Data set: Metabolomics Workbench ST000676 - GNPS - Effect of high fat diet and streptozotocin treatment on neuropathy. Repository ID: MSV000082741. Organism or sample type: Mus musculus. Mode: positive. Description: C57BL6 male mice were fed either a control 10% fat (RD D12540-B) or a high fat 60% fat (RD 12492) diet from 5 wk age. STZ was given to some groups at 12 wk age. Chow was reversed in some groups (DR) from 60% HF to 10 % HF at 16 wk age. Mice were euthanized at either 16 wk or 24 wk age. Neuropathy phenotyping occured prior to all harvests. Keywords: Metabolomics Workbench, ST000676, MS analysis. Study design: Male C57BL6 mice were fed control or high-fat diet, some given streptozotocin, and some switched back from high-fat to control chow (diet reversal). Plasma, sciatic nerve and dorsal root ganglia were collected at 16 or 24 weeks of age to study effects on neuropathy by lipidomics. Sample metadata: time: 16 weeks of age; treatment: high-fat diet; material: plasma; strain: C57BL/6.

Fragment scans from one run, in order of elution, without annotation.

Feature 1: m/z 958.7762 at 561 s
m/z  I (%)
301.1409  25
663.4583  2
680.6198  100
958.7745  48

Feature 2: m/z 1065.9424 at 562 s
m/z  I (%)
149.0212  5
279.1596  6
310.3140  9
360.3496  7
391.2836  100
408.3066  5
640.6306  52
641.5878  10
669.6120  4
675.6683  49
1006.4200  5
1048.8735  11
1048.9121  6
1065.9449  62

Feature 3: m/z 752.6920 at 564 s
m/z  I (%)
74.0968  1
88.1132  13
361.2697  2
369.3541  2
392.2802  1
579.5474  1
637.5446  1
692.2247  1
692.4886  1
693.2054  2
717.5518  1
717.6624  1
735.5338  2
752.6835  100

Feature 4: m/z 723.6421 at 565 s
m/z  I (%)
59.0617  100
88.1133  26
336.2169  19
369.3476  37
370.3533  62
371.3660  26
495.2558  18
551.3280  28
607.3886  34
608.5707  47
663.4422  43
663.4683  96
688.6394  25
706.4911  73

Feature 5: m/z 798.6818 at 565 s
m/z  I (%)
88.1130  8
149.0221  9
167.0337  3
184.0725  1
261.1471  2
279.1598  4
391.2837  59
408.3074  2
680.6293  4
738.4413  2
780.5562  1
798.6721  100

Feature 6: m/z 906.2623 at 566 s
m/z  I (%)
221.0832  3
281.0515  2
295.1026  1
341.0172  3
355.0700  8
415.0507  1
429.0882  12
503.0980  1
503.1203  1
651.1400  1
846.5745  2
871.7121  1
889.2479  1
906.2623  100

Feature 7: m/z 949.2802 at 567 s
m/z  I (%)
59.0615  4
373.3115  2
461.3222  2
709.5423  2
709.5669  3
833.5740  2
867.7234  1
889.0124  1
889.4522  2
889.5628  2
889.6017  1
889.6271  2
932.7702  4
949.2840  100

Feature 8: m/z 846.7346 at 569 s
m/z  I (%)
184.0749  2
542.4911  2
743.4633  1
744.6217  2
758.5743  1
759.5751  12
786.5294  1
786.6572  1
788.6203  1
804.6829  1
828.7581  1
829.7834  1
843.9712  1
846.7275  100

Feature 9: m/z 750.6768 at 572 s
m/z  I (%)
88.1131  20
748.2791  1
750.6746  100

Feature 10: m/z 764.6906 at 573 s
m/z  I (%)
101.1072  2
102.1281  19
369.3553  3
413.2637  2
428.3611  2
558.1540  2
579.5329  44
616.1813  8
617.1786  32
618.1833  4
663.4461  2
729.6062  1
746.7238  2
764.6853  100

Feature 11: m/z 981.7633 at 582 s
m/z  I (%)
221.0843  3
281.0499  6
341.0172  3
355.0694  5
356.0720  3
429.0883  6
430.0894  4
431.0871  4
503.1067  4
504.1081  3
505.1044  4
921.6956  5
923.7049  3
981.7686  100

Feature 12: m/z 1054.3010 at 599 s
m/z  I (%)
184.0704  5
185.0782  1
221.0835  2
281.0498  4
295.1039  1
355.0680  9
429.0872  4
503.1083  5
577.1279  1
769.6375  1
996.8270  1
1001.6901  1
1037.2732  2
1054.2946  100

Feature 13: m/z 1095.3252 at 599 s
m/z  I (%)
59.0629  3
923.6870  2
925.7234  2
949.7166  3
949.7492  2
950.7141  8
950.7505  5
950.7773  4
951.7489  2
952.7593  3
973.7039  2
1035.5636  2
1059.9042  3
1095.3206  100

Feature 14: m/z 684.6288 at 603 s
m/z  I (%)
233.2255  3
369.3497  71
371.3634  3
383.3263  3
387.3640  3
428.3669  11
439.3870  4
467.4041  8
616.1925  4
649.5870  6
649.6501  5
667.6065  7
667.6621  6
684.6224  100

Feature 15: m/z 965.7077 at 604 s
m/z  I (%)
88.1126  18
89.1142  2
349.2141  1
429.3680  7
445.3690  3
488.4345  1
576.5042  1
650.5110  3
652.5300  1
663.5007  2
899.6965  3
952.7586  1
962.5941  1
965.6962  100

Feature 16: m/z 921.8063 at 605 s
m/z  I (%)
337.2744  14
575.5048  27
576.5073  42
599.5043  53
600.5075  88
601.5193  63
602.5226  100
621.4903  22
622.4924  44
623.5046  32
624.5074  63
626.5231  25
648.5062  14
904.7477  99

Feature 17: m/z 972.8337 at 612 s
m/z  I (%)
337.2736  6
339.2896  7
623.5034  28
625.5186  35
626.5220  7
627.5317  33
649.5173  12
651.5345  100
653.5501  16
673.5196  18
675.5332  24
937.7635  6
955.7739  58
969.6936  6

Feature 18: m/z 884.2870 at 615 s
m/z  I (%)
563.5045  9
575.5048  6
579.8229  23
580.8284  23
581.8337  9
587.5033  7
589.5174  8
597.4860  5
611.8788  13
612.8868  10
613.8980  4
866.8325  9
867.7417  8
884.2823  100

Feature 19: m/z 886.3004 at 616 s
m/z  I (%)
580.8300  5
581.8342  49
582.8403  4
612.8854  2
613.8920  28
614.8935  2
886.2952  100

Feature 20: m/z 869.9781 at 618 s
m/z  I (%)
184.0708  14
184.0803  4
573.4796  22
574.4937  13
575.5090  29
580.5549  6
599.4958  13
782.5718  100
804.4921  4
811.6138  34
811.6719  15
812.6130  8
853.7419  6
855.7162  12

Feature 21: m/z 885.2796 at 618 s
m/z  I (%)
563.4998  28
564.5065  35
575.5018  8
576.5008  7
580.8281  21
581.8375  16
586.5983  7
612.5060  10
612.8803  15
613.8947  7
866.8331  24
867.8311  31
868.7334  10
885.2832  100

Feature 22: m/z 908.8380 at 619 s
m/z  I (%)
264.2680  16
563.4979  6
575.5007  5
586.5866  20
599.5005  8
601.5166  10
603.5343  6
604.6002  78
625.5213  3
881.7504  5
890.7416  10
890.8297  100
898.7960  3
908.8386  82

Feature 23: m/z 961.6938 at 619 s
m/z  I (%)
615.4797  4
615.5309  6
616.5288  12
639.5234  7
640.5375  7
648.5126  4
878.7170  4
879.7328  61
903.7378  97
917.7196  17
926.7977  14
944.7880  12
944.8199  7
961.6981  100

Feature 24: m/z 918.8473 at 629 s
m/z  I (%)
612.8846  16
613.8892  100
614.8927  61
615.9003  11

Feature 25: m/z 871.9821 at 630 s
m/z  I (%)
313.2809  12
369.3525  100
551.5062  22
573.5010  22
574.4990  19
575.4626  13
575.5002  58
575.5376  15
577.5041  12
598.4887  27
599.5012  12
599.5190  39
854.7245  27
855.7474  11

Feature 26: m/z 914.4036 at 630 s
m/z  I (%)
608.8600  12
609.8668  90
610.8734  100
611.8792  83
612.8856  53
613.8924  25
614.8908  4
911.4100  3

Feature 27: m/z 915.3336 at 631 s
m/z  I (%)
609.8679  8
610.8725  54
611.8794  57
612.8853  43
613.8913  20
614.8935  3
912.4060  2
915.3333  100

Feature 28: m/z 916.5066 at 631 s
m/z  I (%)
610.8740  18
611.8789  100
612.8853  95
613.8912  59
614.8954  9
913.4136  4

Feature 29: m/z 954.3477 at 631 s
m/z  I (%)
59.0625  5
339.2875  3
604.5461  6
607.5450  3
632.5448  3
632.6220  3
653.5406  4
654.5507  5
680.5655  4
865.5912  3
907.6390  4
930.7576  4
930.7894  3
954.3467  100

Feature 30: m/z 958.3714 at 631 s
m/z  I (%)
59.0622  4
102.1280  3
610.8702  1
611.8889  1
898.2879  1
958.3736  100

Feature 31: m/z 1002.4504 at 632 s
m/z  I (%)
102.1279  15
103.1321  1
629.5403  1
651.5354  1
653.5441  2
655.5645  1
657.5695  1
680.5722  1
703.5679  2
705.5832  1
920.2910  3
921.5984  1
985.8158  5
1002.4462  100

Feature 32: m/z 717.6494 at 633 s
m/z  I (%)
161.1322  2
162.1355  2
369.3519  32
370.3555  94
371.3598  100
372.3628  38
700.6035  5

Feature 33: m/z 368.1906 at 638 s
m/z  I (%)
88.1125  100
89.1163  44
90.1103  4
90.1207  4
102.1262  3
259.2402  5
266.9954  3
323.3143  4
350.2440  3
351.2445  4

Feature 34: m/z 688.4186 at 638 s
m/z  I (%)
133.1027  3
149.0237  3
175.1486  2
243.2114  2
309.2565  7
367.3335  5
369.3526  100
392.2914  4
393.2885  2
671.5016  3

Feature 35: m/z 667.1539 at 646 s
m/z  I (%)
135.1168  3
147.1168  4
161.1320  5
175.1476  3
233.2262  2
243.2106  3
259.2425  2
287.2726  2
369.3513  100
370.3549  100

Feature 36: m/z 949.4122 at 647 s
m/z  I (%)
301.1420  13
603.5251  1
604.5340  2
611.8773  1
612.8905  10
613.8916  6
643.9315  1
644.9403  23
645.9476  12
646.9662  2
671.5607  2
671.5848  2
931.9332  1
949.4019  100

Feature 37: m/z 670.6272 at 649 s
m/z  I (%)
147.1146  2
161.1308  2
261.2539  2
288.2744  2
369.3498  18
370.3549  60
371.3591  96
372.3622  80
373.3630  26
616.1785  3
653.4327  2
670.6309  100

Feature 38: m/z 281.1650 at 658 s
m/z  I (%)
121.0289  4
122.0329  4
123.0345  3
149.0230  61
150.0268  86
151.0276  100
205.0849  4
206.0872  8
207.0911  19
281.1646  20

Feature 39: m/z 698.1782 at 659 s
m/z  I (%)
498.1534  2
521.1397  12
594.1706  17
638.1589  100
656.1798  14
698.1741  63

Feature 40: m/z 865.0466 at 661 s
m/z  I (%)
562.5260  15
563.5384  40
564.5431  86
565.5474  100
566.5587  51
567.5633  50
577.5112  7
579.5302  9
590.5591  20
591.5615  27
593.5781  7
604.5361  14
605.5376  17
847.8027  30

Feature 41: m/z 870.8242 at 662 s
m/z  I (%)
573.4838  1
575.4969  1
579.5340  1
580.5397  6
581.5404  17
582.5425  22
583.5468  13
597.4885  1
599.4972  1
783.5715  1
870.8193  100

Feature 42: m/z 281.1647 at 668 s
m/z  I (%)
121.0283  4
122.0330  4
123.0333  3
149.0229  58
150.0264  82
151.0281  100
205.0876  3
206.0900  8
207.0916  20
281.1653  23

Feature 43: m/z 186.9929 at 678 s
m/z  I (%)
88.0230  9
88.1113  3
104.9920  100
113.9450  4
113.9793  3
127.1207  4
127.9561  18
145.0924  7
145.9619  11
151.0714  4
169.0891  5
169.9655  23
170.1271  3
186.9955  58

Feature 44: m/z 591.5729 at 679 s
m/z  I (%)
89.0586  1
165.0905  1
248.2088  1
301.1468  2
547.2433  3
573.1645  3
574.3909  10
591.5691  100

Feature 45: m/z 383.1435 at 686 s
m/z  I (%)
301.1406  100
383.1436  12

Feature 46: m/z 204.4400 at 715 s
m/z  I (%)
85.9450  3
95.0857  3
103.9551  5
121.0282  6
123.0804  8
127.9555  31
149.0227  100
151.0739  4
163.9679  9
169.0855  12
169.9656  47
186.9922  33
187.0970  8
187.9856  5

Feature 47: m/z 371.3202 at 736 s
m/z  I (%)
59.0619  9
88.1127  7
111.0428  8
129.0529  21
147.0647  6
164.9501  8
166.9516  32
259.1934  7
266.9815  11
268.9766  100
326.9907  6
354.3745  8
355.1251  4
371.3210  38
